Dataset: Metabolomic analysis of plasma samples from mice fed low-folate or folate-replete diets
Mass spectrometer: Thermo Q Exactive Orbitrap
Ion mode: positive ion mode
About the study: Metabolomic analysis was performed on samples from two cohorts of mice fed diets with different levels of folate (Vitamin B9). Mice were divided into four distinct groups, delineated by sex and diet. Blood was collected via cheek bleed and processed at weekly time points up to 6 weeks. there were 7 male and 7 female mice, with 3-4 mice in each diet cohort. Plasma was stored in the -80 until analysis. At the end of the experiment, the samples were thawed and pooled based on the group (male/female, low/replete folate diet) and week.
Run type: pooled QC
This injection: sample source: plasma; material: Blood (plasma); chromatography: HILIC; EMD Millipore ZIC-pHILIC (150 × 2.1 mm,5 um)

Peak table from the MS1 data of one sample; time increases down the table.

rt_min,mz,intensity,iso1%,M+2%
27.59,1087.031,6.1e4,-,-
27.59,1097.042,5.2e4,-,-
27.59,1012.848,4.2e4,-,-
27.59,1069.083,7.7e4,-,-
27.59,1024.007,6.7e4,-,-
27.59,1055.893,6.3e4,-,-
27.59,1049.980,6.1e4,-,-
27.59,1068.234,5.2e4,-,-
27.60,1092.529,6.5e4,-,-
27.60,1073.362,6.1e4,-,-
27.60,1016.947,5.6e4,-,-
27.60,1030.354,5.0e4,-,-
27.60,1012.665,5.7e4,-,-
27.60,1070.544,4.5e4,-,-
27.60,1072.917,4.1e4,-,-
27.60,1059.469,3.9e4,-,-
27.61,1080.111,5.3e4,-,-
27.61,1026.547,4.7e4,-,-
27.61,1091.786,4.0e4,200,-
27.61,1061.843,3.9e4,-,-
27.61,1033.833,5.1e4,-,-
27.61,1033.433,4.9e4,-,-
27.61,1059.522,4.6e4,-,-
27.61,1061.590,3.8e4,-,-
27.61,1061.493,9.2e4,-,-
27.61,1087.626,6.0e4,-,-
27.61,1076.953,4.8e4,-,-
27.61,1067.872,4.3e4,-,-
27.62,1070.342,6.3e4,-,-
27.62,1090.342,5.3e4,-,-
27.62,1076.295,4.5e4,-,-
27.62,1058.756,4.0e4,-,-
27.62,1079.352,4.4e4,-,-
27.62,1047.987,4.3e4,-,-
27.63,1092.409,4.2e4,-,-
27.63,1061.781,5.9e4,-,-
27.63,1016.896,4.8e4,-,-
27.63,1062.901,3.7e4,-,-
27.64,1020.795,4.2e4,-,-
27.64,1091.153,7.4e4,-,-
27.64,1093.536,6.4e4,-,-
27.64,1091.280,5.4e4,90,-
27.64,1041.593,4.2e4,-,-
27.64,1081.504,4.0e4,-,-
27.64,1056.243,3.7e4,-,-
27.65,1089.415,9.1e4,-,-
27.65,1076.352,6.0e4,-,-
27.65,1048.279,4.2e4,-,-
27.65,1086.125,4.0e4,-,-
27.65,1015.984,5.0e4,-,-
27.65,1002.291,4.1e4,-,-
27.66,1090.611,4.5e4,-,-
27.66,1009.990,3.9e4,-,-
27.66,1093.202,3.9e4,-,-
27.66,1004.429,5.7e4,-,-
27.66,1009.112,4.2e4,-,-
27.67,1086.951,4.3e4,-,-
27.67,1089.006,7.7e4,-,-
27.67,1086.196,6.6e4,-,-
27.67,1047.902,4.5e4,-,-
27.68,1057.897,3.7e4,-,-
27.69,1020.835,5.4e4,-,-
27.69,1046.416,4.7e4,-,-
27.69,1081.053,4.3e4,-,-
27.69,1081.515,5.8e4,-,-
27.69,1027.494,4.2e4,-,-
27.70,1056.648,4.0e4,-,-
27.70,1010.080,5.1e4,-,-
27.70,1005.977,4.6e4,-,-
27.70,1083.957,4.5e4,-,-
27.71,1077.074,4.9e4,-,-
27.71,1045.814,4.6e4,-,-
27.71,1046.777,4.0e4,-,-
27.72,1039.591,4.2e4,-,-
27.73,1073.449,3.9e4,-,-
27.73,1043.474,5.0e4,-,-
27.73,1067.903,3.9e4,-,-
27.74,1089.798,6.1e4,-,-
27.74,1073.376,5.8e4,-,-
27.75,1065.204,4.7e4,-,-
27.75,1089.916,4.6e4,-,-
27.76,1009.757,3.8e4,-,-
27.76,1098.088,6.0e4,-,-
27.77,1089.664,4.0e4,-,-
27.77,1042.734,3.9e4,-,-
27.77,1050.967,7.9e4,-,-
27.77,1089.277,4.0e4,100,-
27.78,1065.367,4.0e4,-,-
27.79,1089.524,5.9e4,-,-
27.81,1038.133,4.8e4,-,-
27.86,1018.204,4.1e4,-,-
27.87,1091.535,4.5e4,-,-
27.87,1094.305,3.9e4,-,-
27.88,1085.715,4.9e4,-,-
27.92,1003.772,5.2e4,-,-
